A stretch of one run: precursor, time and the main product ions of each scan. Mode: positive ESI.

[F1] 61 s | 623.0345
{"peak_list": [[125.9920, 200], [175.0398, 219], [190.9767, 196], [232.9997, 307], [248.9190, 204], [249.9990, 200], [319.1936, 200], [331.2303, 223], [352.8809, 292], [365.1891, 223], [393.9804, 211], [406.8083, 204], [413.9719, 273], [415.9696, 250], [466.3269, 219], [475.9957, 204], [476.0284, 192], [477.9893, 373], [481.3930, 234], [498.0152, 208], [540.0038, 657], [540.0656, 265], [540.9951, 192], [558.0087, 215], [592.2313, 200], [619.6648, 215], [621.4969, 219], [623.0335, 999]]}

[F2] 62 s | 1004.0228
{"peak_list": [[168.0629, 156], [448.8773, 77], [545.7094, 90], [689.0316, 105], [717.8893, 96], [749.8027, 99], [753.0229, 50], [807.1389, 57], [813.5386, 83], [814.7183, 75], [826.9337, 120], [834.7029, 64], [845.6730, 72], [846.7139, 85], [869.2225, 50], [885.2122, 94], [896.5321, 136], [921.9994, 66], [943.9871, 999], [944.1176, 96], [944.8943, 112], [944.9976, 539], [946.0013, 101], [946.9790, 134], [963.5543, 53]]}

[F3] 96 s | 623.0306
{"peak_list": [[103.0091, 304], [145.0142, 308], [243.9422, 328], [264.2841, 245], [284.8866, 284], [285.9545, 348], [290.0192, 284], [309.9222, 279], [331.9518, 230], [333.9529, 323], [347.8731, 230], [351.9669, 460], [352.0303, 328], [371.9553, 304], [376.4348, 245], [390.9967, 250], [393.9743, 235], [431.6817, 259], [455.9868, 622], [457.9690, 294], [475.9849, 323], [477.9965, 250], [480.9835, 245], [540.0040, 999], [541.0065, 568], [558.0198, 504], [621.0267, 269], [623.0320, 886]]}

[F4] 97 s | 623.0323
{"peak_list": [[123.9942, 296], [125.9884, 343], [152.9202, 280], [230.0148, 275], [243.9360, 275], [258.1353, 275], [269.9726, 270], [316.9463, 264], [333.9512, 270], [341.2281, 301], [351.9594, 349], [354.9416, 280], [355.2113, 291], [373.9493, 359], [411.9872, 391], [415.9887, 270], [416.9523, 328], [420.9332, 386], [428.8409, 280], [455.9885, 412], [457.9878, 571], [470.9573, 275], [475.9860, 412], [477.9795, 359], [505.4063, 407], [540.0057, 999], [620.9871, 322], [623.0333, 883]]}

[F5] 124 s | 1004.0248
{"peak_list": [[85.0754, 103], [284.2361, 98], [513.1172, 112], [697.0485, 92], [711.7990, 60], [714.1609, 154], [726.9077, 82], [738.9402, 60], [746.8828, 83], [773.9707, 59], [780.6876, 55], [782.6882, 76], [784.8975, 59], [833.8705, 67], [845.8062, 89], [867.2195, 60], [886.3541, 69], [915.0175, 53], [941.7198, 80], [943.9863, 999], [944.0680, 121], [944.6195, 59], [945.0041, 275], [945.9579, 75], [946.0093, 51], [953.7688, 59], [980.2736, 59], [999.9190, 55]]}

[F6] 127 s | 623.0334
{"peak_list": [[186.9629, 266], [266.9308, 201], [270.9370, 197], [287.9984, 250], [290.9373, 197], [311.0641, 205], [335.9356, 274], [341.2354, 238], [345.4120, 294], [351.9576, 205], [353.9574, 209], [373.9615, 234], [394.0330, 298], [396.9622, 246], [404.9305, 302], [452.1344, 234], [475.0296, 221], [475.9955, 254], [476.9942, 221], [477.9968, 661], [524.5085, 246], [525.9070, 246], [540.0070, 999], [540.0961, 197], [543.0242, 230], [558.0049, 338], [602.0190, 209], [623.0297, 729]]}

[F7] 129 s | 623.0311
{"peak_list": [[123.9965, 208], [125.9921, 224], [145.9997, 201], [245.9395, 197], [247.9354, 212], [269.9400, 189], [270.9730, 227], [285.9512, 189], [311.9397, 208], [330.9340, 197], [336.9492, 208], [352.9433, 243], [373.9745, 278], [378.8839, 189], [393.0354, 393], [393.9976, 208], [419.6985, 251], [443.2310, 255], [455.1573, 201], [457.9861, 193], [478.9734, 204], [495.8709, 204], [540.0079, 999], [544.1782, 216], [558.0210, 324], [560.9851, 227], [618.1965, 193], [623.0352, 972]]}

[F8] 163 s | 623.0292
{"peak_list": [[123.0862, 295], [135.0033, 367], [164.9312, 367], [244.9802, 295], [245.9207, 403], [256.1621, 295], [289.9684, 325], [294.0921, 313], [294.8391, 361], [332.9221, 295], [354.9602, 367], [393.9639, 355], [412.6628, 355], [425.0990, 445], [436.9716, 349], [442.3608, 313], [448.8309, 307], [457.3905, 337], [477.9979, 596], [489.2007, 337], [495.0301, 409], [508.3778, 385], [523.2026, 307], [540.0073, 421], [555.5978, 409], [558.0159, 421], [562.8744, 307], [623.0346, 999]]}

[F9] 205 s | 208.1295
{"peak_list": [[94.0766, 118], [97.0750, 136], [103.0535, 97], [105.0568, 149], [117.0554, 103], [120.0834, 116], [126.0479, 134], [131.0054, 166], [136.9340, 88], [141.0584, 131], [142.0528, 136], [150.0626, 84], [151.0431, 105], [153.0554, 99], [156.9755, 90], [162.9207, 95], [166.0593, 88], [167.0594, 129], [168.0674, 999], [168.9169, 149], [173.1019, 190], [179.0654, 108], [181.0793, 77], [182.0857, 127], [183.0941, 123], [186.9329, 80], [196.0612, 381]]}

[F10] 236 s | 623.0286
{"peak_list": [[86.0978, 417], [140.0709, 448], [257.2224, 464], [264.0867, 401], [267.9388, 432], [268.9315, 566], [273.8598, 448], [276.9275, 425], [280.0722, 409], [292.9374, 401], [304.0432, 417], [317.2221, 393], [320.9396, 480], [348.8670, 488], [367.9749, 401], [373.0406, 393], [387.7957, 393], [399.8065, 432], [409.0886, 606], [415.9883, 385], [423.7842, 425], [437.6905, 566], [438.8181, 511], [455.9767, 802], [477.9889, 660], [478.9797, 472], [540.0065, 826], [623.0297, 999]]}

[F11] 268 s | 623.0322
{"peak_list": [[110.1037, 276], [125.9922, 294], [168.9739, 253], [190.1045, 312], [239.9786, 276], [247.9356, 253], [249.9428, 353], [257.1910, 235], [291.9386, 249], [326.8967, 298], [331.9185, 217], [336.9860, 312], [347.0194, 317], [351.9615, 221], [352.9524, 235], [354.9419, 226], [381.0967, 226], [386.9865, 217], [396.9665, 276], [417.8480, 240], [418.4008, 240], [451.8728, 285], [456.7068, 226], [459.1783, 276], [475.9937, 325], [540.0073, 999], [596.4870, 226], [623.0359, 574]]}

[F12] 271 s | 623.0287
{"peak_list": [[83.0616, 502], [125.9877, 415], [177.1105, 352], [229.0511, 345], [239.1262, 383], [248.9725, 345], [256.1463, 389], [303.0323, 358], [310.9660, 345], [329.9620, 396], [349.9636, 408], [350.9012, 389], [363.2282, 364], [393.9700, 396], [408.9444, 371], [416.9867, 446], [422.1903, 333], [437.9696, 339], [457.9872, 641], [475.9818, 333], [477.9910, 616], [490.8026, 345], [540.0135, 729], [541.0087, 421], [558.0143, 490], [560.0063, 377], [607.8467, 566], [623.0281, 999]]}

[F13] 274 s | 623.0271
{"peak_list": [[103.0051, 413], [185.9505, 507], [312.0009, 340], [313.8786, 384], [329.9693, 355], [341.9188, 376], [368.8757, 427], [370.9632, 384], [380.8715, 420], [393.9803, 369], [398.9807, 398], [411.9889, 442], [413.0184, 348], [413.9753, 376], [415.9706, 739], [430.3489, 376], [450.1839, 362], [455.0132, 391], [456.9997, 369], [469.9271, 442], [475.9979, 369], [476.9987, 463], [477.9915, 362], [500.8587, 355], [520.0114, 398], [540.0056, 999], [561.2913, 362], [623.0322, 811]]}

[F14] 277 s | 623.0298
{"peak_list": [[205.1351, 267], [226.9741, 256], [242.9219, 288], [255.0849, 293], [275.1115, 356], [282.9273, 277], [288.9370, 262], [290.9340, 272], [305.0460, 314], [325.1987, 262], [373.9630, 345], [376.8862, 293], [389.0105, 267], [393.9684, 366], [394.9214, 256], [413.9855, 298], [425.1320, 272], [459.0757, 277], [466.8210, 267], [471.0005, 272], [477.9882, 471], [513.0633, 445], [528.2024, 387], [540.0071, 424], [558.0186, 293], [595.0214, 262], [610.4223, 324], [623.0368, 999]]}

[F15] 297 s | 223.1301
{"peak_list": [[54.9594, 149], [80.9412, 116], [112.0561, 122], [116.0491, 135], [120.0378, 104], [123.0135, 112], [125.0346, 110], [130.0414, 112], [132.0153, 112], [136.9341, 91], [146.0617, 91], [149.0976, 85], [150.0457, 110], [151.0603, 102], [152.0480, 85], [153.0442, 231], [170.0609, 237], [171.0577, 89], [176.9784, 102], [179.0589, 999], [180.0553, 193], [181.0768, 108], [197.0681, 93], [206.0815, 95], [207.0533, 378], [207.0986, 114], [208.0614, 108], [220.9918, 89]]}

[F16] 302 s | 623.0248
{"peak_list": [[177.1239, 524], [281.1416, 391], [298.1698, 416], [351.9784, 450], [384.1801, 391], [393.3037, 424], [393.9602, 583], [395.9712, 441], [415.9647, 483], [426.0016, 408], [454.5345, 466], [457.0170, 441], [465.1822, 549], [481.1016, 450], [489.2979, 649], [504.2624, 999], [505.2504, 500], [506.2830, 433], [539.8009, 491], [540.0081, 957], [555.5562, 391], [558.0212, 549], [562.2418, 508], [563.2240, 450], [608.2980, 624], [620.9232, 524], [621.2212, 574], [623.0218, 733]]}

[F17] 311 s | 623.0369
{"peak_list": [[183.9556, 384], [207.0815, 423], [209.9604, 438], [322.9161, 361], [331.9489, 807], [332.9333, 377], [344.7034, 384], [345.1649, 538], [352.9263, 507], [369.2082, 392], [375.2368, 392], [380.9183, 469], [386.9983, 430], [393.9663, 669], [415.9720, 999], [441.0537, 615], [465.0151, 369], [465.2938, 453], [474.8048, 507], [475.9867, 761], [477.9828, 699], [491.9662, 423], [512.8161, 415], [525.9485, 461], [540.0003, 699], [560.8914, 407], [563.1863, 400], [584.0229, 369]]}

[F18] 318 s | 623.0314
{"peak_list": [[91.0551, 306], [130.1083, 268], [138.0645, 208], [183.9582, 234], [203.0282, 302], [226.9083, 357], [273.9622, 255], [286.9370, 217], [295.9496, 344], [321.8880, 272], [329.8069, 247], [331.9474, 276], [351.9671, 264], [371.9753, 217], [373.9554, 259], [393.9682, 281], [395.9580, 213], [415.9768, 247], [426.9825, 225], [430.9017, 242], [442.5242, 217], [475.9875, 234], [486.5711, 281], [499.3741, 259], [519.7804, 225], [540.0084, 319], [602.0275, 217], [623.0358, 999]]}

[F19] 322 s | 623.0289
{"peak_list": [[125.0678, 235], [139.1339, 298], [290.8593, 327], [297.0550, 250], [307.1116, 250], [349.9672, 245], [353.0230, 235], [373.9706, 235], [394.0409, 365], [396.2338, 307], [410.8236, 240], [413.9883, 259], [423.4122, 240], [432.4915, 427], [438.9601, 235], [455.9676, 274], [460.2006, 240], [469.8148, 235], [476.0119, 279], [477.9849, 466], [479.0411, 250], [540.0098, 423], [541.0170, 355], [542.5795, 235], [558.0213, 408], [560.8955, 264], [621.0959, 283], [623.0317, 999]]}

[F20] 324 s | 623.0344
{"peak_list": [[136.0655, 333], [150.9332, 405], [191.9616, 379], [270.9403, 385], [298.8840, 424], [334.9418, 359], [341.2429, 392], [346.0441, 483], [353.0829, 405], [380.1929, 372], [391.9722, 340], [393.9731, 451], [394.9609, 366], [413.9815, 548], [416.9787, 424], [449.1429, 366], [462.7885, 346], [468.9710, 340], [475.9790, 431], [477.9935, 529], [540.0130, 685], [541.0345, 392], [542.8715, 522], [558.0139, 659], [617.3815, 470], [620.4165, 477], [621.4926, 451], [623.0302, 999]]}

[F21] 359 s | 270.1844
{"peak_list": [[81.0682, 122], [91.0531, 147], [105.0344, 157], [105.0690, 128], [118.9210, 147], [130.9713, 126], [131.9743, 143], [132.9716, 126], [133.9729, 124], [145.0518, 328], [146.0550, 137], [158.0614, 236], [159.0685, 999], [160.0729, 357], [172.0735, 202], [173.0803, 135], [183.0677, 516], [184.0750, 373], [185.0818, 130], [186.0922, 141], [196.0774, 192], [198.0882, 192], [199.0991, 241], [210.0900, 697], [211.0979, 359], [212.1050, 151], [214.1225, 130], [270.1822, 498]]}

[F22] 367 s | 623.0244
{"peak_list": [[127.0541, 364], [140.0663, 428], [141.0183, 442], [181.0205, 371], [226.1064, 428], [231.8786, 407], [247.1692, 442], [268.2574, 407], [275.1510, 400], [279.1600, 564], [290.0091, 385], [300.1085, 478], [304.2376, 414], [329.1573, 364], [347.0024, 414], [369.1277, 364], [420.9617, 400], [432.1485, 435], [437.1878, 414], [437.2169, 414], [455.9846, 421], [477.0072, 592], [477.9862, 535], [494.0135, 535], [540.0135, 571], [605.9026, 407], [621.2397, 528], [623.0309, 999]]}

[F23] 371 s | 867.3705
{"peak_list": [[225.1568, 21], [266.1777, 21], [286.3310, 32], [312.9388, 25], [334.9307, 25], [391.1931, 27], [393.3032, 21], [397.9052, 33], [423.5062, 23], [437.1884, 30], [438.2051, 31], [452.4640, 27], [453.1667, 999], [454.1697, 269], [455.1677, 140], [455.2270, 21], [455.2673, 28], [456.1702, 30], [513.4908, 21], [605.5941, 21], [633.9924, 30], [688.9166, 28], [695.9045, 24], [796.2763, 22], [807.4549, 23]]}

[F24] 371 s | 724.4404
{"peak_list": [[169.0900, 84], [202.8779, 86], [214.1806, 102], [253.1265, 114], [277.1692, 89], [295.1122, 86], [311.6602, 87], [316.8789, 96], [337.2118, 76], [355.2598, 86], [378.8953, 89], [408.7914, 86], [437.1923, 999], [438.1943, 345], [439.2034, 132], [453.1598, 81], [455.1723, 91], [544.0110, 96], [551.0715, 96], [558.6426, 83], [573.1020, 78], [581.3878, 86], [589.5449, 83], [618.3494, 109], [669.3107, 87], [677.2122, 81], [691.0260, 81], [697.3525, 83]]}

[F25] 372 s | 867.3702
{"peak_list": [[341.2206, 66], [350.3279, 70], [372.6533, 49], [373.0985, 49], [426.2514, 47], [437.1906, 117], [438.1900, 54], [444.1896, 57], [453.1680, 999], [454.1726, 220], [455.1730, 200], [456.1771, 90], [489.1260, 65], [558.5629, 50], [573.1021, 73], [596.0883, 48], [637.7067, 80], [655.8595, 69], [684.3228, 49], [686.3054, 66], [689.2664, 50], [717.0906, 54], [717.1385, 51], [738.1946, 50], [755.0643, 54], [759.4348, 51], [775.9902, 57], [802.3909, 59]]}

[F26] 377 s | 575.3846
{"peak_list": [[95.0140, 73], [123.1193, 68], [180.9777, 79], [189.1080, 86], [196.9257, 74], [210.0150, 83], [226.1243, 83], [287.1861, 100], [288.0187, 115], [288.1949, 999], [288.2448, 70], [288.7275, 74], [289.1958, 262], [290.2115, 93], [292.9684, 108], [313.0691, 81], [315.1441, 74], [341.1950, 74], [366.9655, 81], [385.0140, 89], [408.3174, 77], [419.1651, 87], [437.1837, 81], [439.1060, 89], [440.9406, 89], [449.0711, 84], [483.1001, 76], [521.7670, 93]]}

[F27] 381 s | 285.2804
{"peak_list": [[83.9225, 59], [105.0670, 61], [113.0599, 129], [120.0452, 66], [130.0621, 158], [131.0850, 65], [143.0486, 66], [147.0729, 72], [150.0937, 75], [158.0603, 303], [159.0663, 999], [162.0537, 421], [166.0871, 68], [172.0795, 308], [173.0867, 72], [175.0598, 77], [183.0668, 61], [184.0755, 106], [185.0803, 61], [186.0910, 371], [188.0690, 72], [198.0878, 102], [200.1037, 145], [202.0804, 68], [224.0636, 62], [228.1312, 102], [269.2644, 69], [270.1864, 101]]}

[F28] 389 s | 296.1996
{"peak_list": [[98.9762, 134], [108.0608, 92], [119.0598, 100], [135.1143, 102], [143.0487, 103], [151.1141, 120], [155.0614, 96], [159.0737, 123], [165.0539, 125], [166.0642, 103], [168.0809, 169], [169.0822, 100], [170.0816, 105], [172.0762, 121], [173.0832, 105], [183.0671, 94], [183.1342, 96], [184.0762, 999], [185.0806, 453], [198.0972, 105], [207.0901, 116], [210.0123, 121], [213.1059, 118], [218.0057, 94], [219.1313, 94], [239.1049, 92], [263.1932, 118], [296.2029, 156]]}

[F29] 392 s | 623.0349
{"peak_list": [[77.9892, 653], [167.0672, 580], [181.0848, 435], [182.0839, 491], [203.0876, 645], [208.9678, 419], [282.2725, 508], [289.9491, 467], [293.1727, 419], [303.1293, 435], [309.2089, 475], [313.1642, 443], [329.0023, 628], [331.1837, 717], [349.2278, 483], [356.2649, 508], [373.9589, 588], [381.1858, 419], [396.1945, 467], [412.6631, 475], [415.9727, 475], [448.1535, 427], [448.9154, 596], [476.0268, 443], [490.3052, 419], [540.0037, 999], [607.6901, 443], [623.0319, 620]]}

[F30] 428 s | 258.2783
{"peak_list": [[97.0965, 65], [107.0568, 97], [116.8684, 84], [119.0814, 68], [130.0667, 197], [133.0610, 97], [147.0702, 173], [148.0750, 79], [149.0417, 95], [157.0203, 98], [158.0607, 105], [158.1082, 70], [159.0895, 62], [162.0541, 63], [162.9435, 73], [171.0628, 79], [172.0939, 73], [174.0866, 76], [175.0628, 999], [182.9297, 127], [183.0915, 135], [183.1152, 92], [184.0961, 152], [186.0914, 82], [188.0712, 160], [189.0750, 90], [201.1151, 86], [219.8997, 89]]}

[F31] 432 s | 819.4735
{"peak_list": [[142.9559, 101], [184.0732, 999], [187.0690, 113], [203.0479, 94], [204.0945, 119], [337.1938, 128], [377.2338, 90], [378.8647, 113], [389.1988, 90], [399.2588, 96], [421.2308, 383], [421.3046, 124], [424.0836, 107], [429.7884, 136], [445.2253, 153], [467.1004, 94], [470.2030, 98], [511.9070, 90], [527.2483, 96], [541.3444, 105], [549.2491, 113], [563.3937, 101], [624.0076, 90], [625.2198, 105], [630.6191, 105], [673.5864, 113], [721.1796, 115], [817.6799, 103]]}

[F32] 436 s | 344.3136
{"peak_list": [[67.0157, 200], [132.0426, 321], [137.0806, 200], [144.0400, 157], [145.0476, 179], [159.0680, 906], [160.0718, 157], [161.0775, 204], [162.0519, 234], [168.9764, 166], [172.0762, 308], [173.0870, 345], [175.0607, 179], [176.0724, 188], [184.0728, 185], [186.0911, 271], [188.0652, 173], [198.0962, 182], [200.1260, 225], [201.1095, 160], [212.1086, 157], [241.0511, 188], [282.2256, 188], [283.2603, 237], [290.8593, 173], [304.9106, 176], [310.2162, 200], [342.2415, 999]]}

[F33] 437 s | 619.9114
{"peak_list": [[87.0579, 675], [117.0899, 491], [142.9440, 543], [144.0751, 631], [166.0896, 666], [188.0980, 543], [213.2248, 526], [216.8596, 587], [221.1307, 815], [232.1281, 456], [254.1493, 464], [267.1843, 648], [295.2115, 482], [305.2476, 482], [315.1796, 464], [345.2571, 666], [365.1339, 675], [368.2729, 657], [377.2097, 999], [394.2582, 482], [397.2437, 587], [419.7760, 639], [437.1881, 491], [444.2235, 517], [487.3300, 526], [541.0207, 526], [548.7508, 473], [561.2537, 526]]}

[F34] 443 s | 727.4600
{"peak_list": [[86.0998, 83], [91.0532, 74], [177.1159, 106], [183.7804, 82], [238.1407, 89], [273.1765, 76], [292.2308, 88], [293.2238, 76], [310.1815, 79], [316.0979, 111], [319.1942, 76], [327.1843, 82], [329.2008, 95], [335.1254, 86], [336.9568, 77], [337.2050, 121], [368.2082, 77], [395.2409, 145], [421.1702, 80], [421.9170, 80], [424.2557, 97], [431.2858, 79], [534.2136, 80], [575.3892, 92], [591.5311, 117], [650.9064, 79], [669.1625, 92], [727.4651, 999]]}

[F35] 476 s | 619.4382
{"peak_list": [[142.0495, 122], [184.1093, 122], [204.1514, 146], [219.0195, 122], [225.1422, 135], [277.2225, 164], [281.1489, 119], [304.2691, 126], [314.1924, 135], [321.2423, 198], [323.9456, 146], [350.2526, 124], [354.9382, 151], [357.1436, 119], [385.1587, 130], [385.2836, 169], [398.9016, 119], [414.0009, 130], [416.2608, 153], [455.9766, 119], [458.9696, 137], [474.1987, 146], [477.9891, 142], [558.0047, 119], [589.9127, 119], [595.5796, 137], [617.4857, 124], [619.4390, 999]]}

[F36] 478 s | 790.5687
{"peak_list": [[98.1079, 90], [109.1067, 98], [123.1171, 76], [153.1218, 76], [164.9363, 118], [168.0629, 97], [184.0732, 999], [184.1029, 90], [265.1152, 76], [312.2818, 77], [333.2813, 93], [341.3028, 88], [352.2816, 84], [385.1956, 94], [420.2524, 94], [423.3387, 81], [435.1247, 80], [476.2218, 84], [477.1983, 81], [491.1240, 91], [503.7632, 77], [605.5449, 597], [606.5571, 217], [607.5598, 108], [608.5623, 83], [624.2854, 78], [633.5773, 78], [788.6163, 141]]}

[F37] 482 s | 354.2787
{"peak_list": [[86.1005, 94], [93.0653, 69], [99.0632, 83], [125.0035, 70], [132.0884, 85], [142.9488, 80], [148.0936, 92], [159.0669, 94], [160.0740, 96], [172.0736, 261], [172.1071, 127], [173.0804, 103], [184.0720, 130], [186.0898, 143], [186.1133, 84], [187.0920, 71], [201.1576, 71], [215.2440, 75], [217.1818, 73], [230.1356, 107], [241.1038, 79], [264.2713, 80], [275.7385, 75], [283.1884, 75], [335.2914, 79], [338.3338, 75], [345.7338, 76], [354.2775, 999]]}

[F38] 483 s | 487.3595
{"peak_list": [[98.1119, 101], [142.0258, 97], [148.9666, 86], [164.1537, 76], [169.0411, 132], [197.1910, 97], [198.1076, 76], [202.1314, 70], [204.8763, 91], [209.0771, 117], [214.1314, 73], [233.1063, 107], [248.0765, 78], [270.2440, 84], [285.1923, 80], [316.9502, 102], [318.1722, 93], [342.2205, 101], [348.2146, 76], [348.2925, 70], [357.2450, 86], [363.2096, 71], [370.1675, 91], [372.1665, 104], [391.1976, 91], [408.9889, 75], [431.2486, 78], [487.3581, 999]]}

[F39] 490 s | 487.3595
{"peak_list": [[90.0675, 91], [95.0856, 69], [131.0531, 62], [148.0773, 77], [155.0223, 83], [206.2011, 58], [207.1327, 60], [214.0700, 75], [220.9532, 60], [223.9832, 74], [225.1001, 70], [244.8588, 58], [244.9490, 68], [248.2139, 92], [255.2784, 78], [269.0914, 60], [291.2288, 58], [301.1389, 62], [305.1569, 70], [310.1251, 64], [321.2176, 82], [325.1017, 65], [343.1693, 71], [365.3905, 74], [427.2099, 68], [445.3087, 60], [449.2309, 70], [487.3589, 999]]}

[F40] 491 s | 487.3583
{"peak_list": [[105.0710, 73], [109.0631, 71], [112.0476, 96], [139.0753, 81], [142.0588, 90], [151.0968, 75], [170.9952, 68], [183.0076, 82], [210.1878, 73], [217.0293, 86], [220.9946, 81], [227.1926, 81], [232.0390, 65], [253.0823, 68], [263.1979, 66], [325.1771, 71], [325.2703, 73], [338.8125, 84], [339.9111, 74], [361.0530, 73], [362.2173, 65], [362.2438, 70], [383.2374, 69], [395.2412, 69], [429.1331, 90], [433.0787, 65], [441.1784, 66], [487.3608, 999]]}

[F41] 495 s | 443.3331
{"peak_list": [[97.0672, 88], [98.1060, 119], [107.0856, 115], [136.0701, 105], [143.9773, 88], [155.1034, 94], [165.0564, 114], [168.0862, 110], [175.0637, 92], [192.9184, 88], [199.0907, 110], [219.0664, 117], [219.2106, 96], [242.1734, 130], [255.2405, 105], [280.0859, 96], [293.1931, 88], [300.1603, 142], [303.1535, 106], [307.1849, 114], [313.1677, 117], [339.2153, 103], [348.3293, 87], [397.3466, 94], [402.2551, 103], [441.2385, 96], [441.3708, 87], [443.3318, 999]]}

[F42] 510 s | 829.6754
{"peak_list": [[53.9167, 106], [99.1147, 112], [124.9969, 114], [183.8478, 102], [184.0724, 999], [185.0759, 362], [204.0889, 194], [262.2396, 119], [263.1320, 121], [267.1227, 114], [289.1265, 106], [305.9836, 121], [327.2850, 116], [356.3064, 112], [373.2290, 97], [495.5660, 138], [503.3801, 127], [527.2714, 102], [551.5040, 116], [571.3387, 104], [581.3552, 106], [591.5552, 125], [628.6024, 95], [786.3301, 123], [825.5920, 97], [827.4893, 97], [827.7180, 123], [829.6672, 276]]}

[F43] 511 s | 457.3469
{"peak_list": [[65.0468, 117], [86.0961, 166], [101.0675, 154], [114.0533, 166], [130.0924, 149], [159.0369, 107], [161.1344, 114], [163.0857, 131], [169.0183, 152], [174.1522, 142], [176.0091, 147], [189.0069, 161], [191.0263, 119], [198.0151, 131], [247.2379, 110], [250.2538, 126], [270.1490, 163], [279.1917, 124], [297.2812, 107], [307.1918, 147], [315.1088, 170], [317.2083, 135], [326.3073, 147], [338.0922, 114], [368.2498, 114], [369.4180, 156], [454.9114, 117], [457.3461, 999]]}

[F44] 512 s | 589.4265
{"peak_list": [[97.0613, 111], [148.1234, 108], [162.9892, 90], [175.9722, 94], [185.0435, 87], [219.1752, 84], [227.0789, 94], [258.2694, 89], [261.1493, 90], [291.1944, 129], [293.2003, 129], [301.2149, 84], [307.2040, 95], [311.1272, 87], [321.2071, 121], [321.2320, 139], [321.2855, 84], [343.1806, 100], [349.2239, 108], [351.2650, 86], [363.3153, 97], [376.1953, 115], [398.2385, 87], [399.0521, 115], [467.0573, 100], [479.2457, 105], [543.1493, 94], [589.4272, 999]]}

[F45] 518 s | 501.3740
{"peak_list": [[125.0034, 89], [151.1409, 84], [160.1066, 94], [162.1301, 86], [165.1203, 81], [186.0888, 114], [186.9765, 90], [187.0961, 92], [198.1802, 76], [204.0945, 108], [208.1268, 92], [217.1582, 79], [231.1588, 101], [249.1389, 82], [261.1686, 89], [269.0981, 87], [294.8530, 75], [300.0845, 76], [307.2651, 76], [309.2124, 76], [336.2601, 95], [342.2571, 111], [354.2755, 87], [417.8722, 89], [435.3405, 79], [439.3686, 81], [459.3314, 81], [501.3733, 999]]}

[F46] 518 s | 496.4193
{"peak_list": [[93.0326, 78], [107.9657, 75], [124.0828, 82], [135.0403, 74], [155.0143, 70], [164.9900, 64], [175.1452, 79], [183.0830, 78], [184.0688, 84], [188.9988, 77], [193.1946, 70], [195.0502, 91], [201.1547, 65], [223.1304, 68], [240.2618, 66], [242.2911, 81], [265.0894, 99], [269.3134, 75], [285.1350, 73], [286.9740, 66], [291.2325, 68], [308.2484, 75], [315.1971, 68], [345.2792, 92], [368.8033, 65], [403.8274, 66], [433.2155, 71], [494.5655, 999]]}

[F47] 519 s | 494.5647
{"peak_list": [[105.0702, 81], [118.0555, 97], [123.1171, 71], [132.1454, 109], [140.0663, 78], [158.0782, 103], [165.0615, 87], [167.1314, 80], [175.1478, 75], [184.0768, 94], [185.0084, 84], [192.0662, 83], [205.1294, 72], [212.1723, 102], [217.0703, 78], [217.9293, 86], [227.1118, 74], [250.1124, 75], [255.0903, 90], [261.1171, 75], [264.2001, 77], [309.9468, 83], [315.1194, 83], [430.2458, 84], [440.2397, 74], [444.7052, 71], [456.8000, 81], [494.5647, 999]]}

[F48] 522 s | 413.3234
{"peak_list": [[86.0961, 158], [95.0858, 83], [105.0670, 81], [111.0421, 91], [113.0959, 88], [121.0242, 81], [130.0698, 97], [138.1323, 132], [140.9736, 81], [143.0938, 75], [146.0670, 72], [147.1188, 97], [149.1291, 92], [160.0915, 88], [184.0690, 154], [205.1323, 123], [213.0971, 111], [213.9772, 86], [230.1355, 74], [233.0030, 72], [262.2395, 91], [301.8433, 95], [308.0147, 78], [309.0307, 106], [329.3162, 72], [353.3632, 78], [411.2511, 118], [413.3211, 999]]}

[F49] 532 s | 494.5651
{"peak_list": [[119.0902, 67], [128.0263, 57], [137.1320, 47], [166.0925, 63], [180.8924, 45], [184.0701, 45], [219.0254, 48], [229.8041, 45], [234.2337, 53], [242.2869, 56], [249.2646, 58], [276.9348, 51], [282.1258, 61], [290.1584, 51], [310.9138, 48], [333.1801, 54], [353.0684, 47], [379.2560, 47], [387.3270, 47], [398.1875, 43], [399.7279, 60], [401.2674, 82], [405.8315, 60], [455.3106, 45], [474.3633, 45], [479.3246, 60], [492.3324, 66], [494.5686, 999]]}

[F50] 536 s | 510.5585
{"peak_list": [[123.1150, 97], [124.9368, 130], [149.0928, 88], [184.8896, 98], [185.0166, 88], [185.0761, 111], [206.9356, 98], [211.0794, 211], [213.0565, 88], [229.0152, 116], [242.2843, 89], [254.2856, 213], [256.1592, 93], [264.2617, 104], [282.3129, 272], [283.1716, 104], [283.3188, 127], [286.3137, 166], [301.0875, 93], [305.1122, 97], [310.2200, 91], [381.3235, 113], [467.3412, 97], [492.5572, 139], [493.5634, 148], [505.8045, 91], [508.5820, 198], [510.5606, 999]]}

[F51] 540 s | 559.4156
{"peak_list": [[82.9439, 78], [124.9968, 58], [129.0652, 58], [133.1046, 57], [165.1177, 66], [190.0962, 71], [194.0493, 57], [198.1326, 59], [205.1209, 58], [219.0341, 63], [254.1778, 59], [279.1951, 58], [361.2611, 66], [387.2562, 58], [387.3071, 61], [395.1269, 58], [435.9380, 60], [437.4001, 60], [441.3207, 64], [444.2486, 60], [494.4203, 61], [497.3373, 61], [505.0269, 59], [517.3254, 92], [518.3177, 118], [538.1487, 63], [557.4011, 81], [559.4160, 999]]}

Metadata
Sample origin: Pseudomonas aeruginosa
Instrument: maXis
Treatment: no bicarbonate (control)
Strain: PACF09
Study: Bicarbonate and Pseudomonas 3D
Accession: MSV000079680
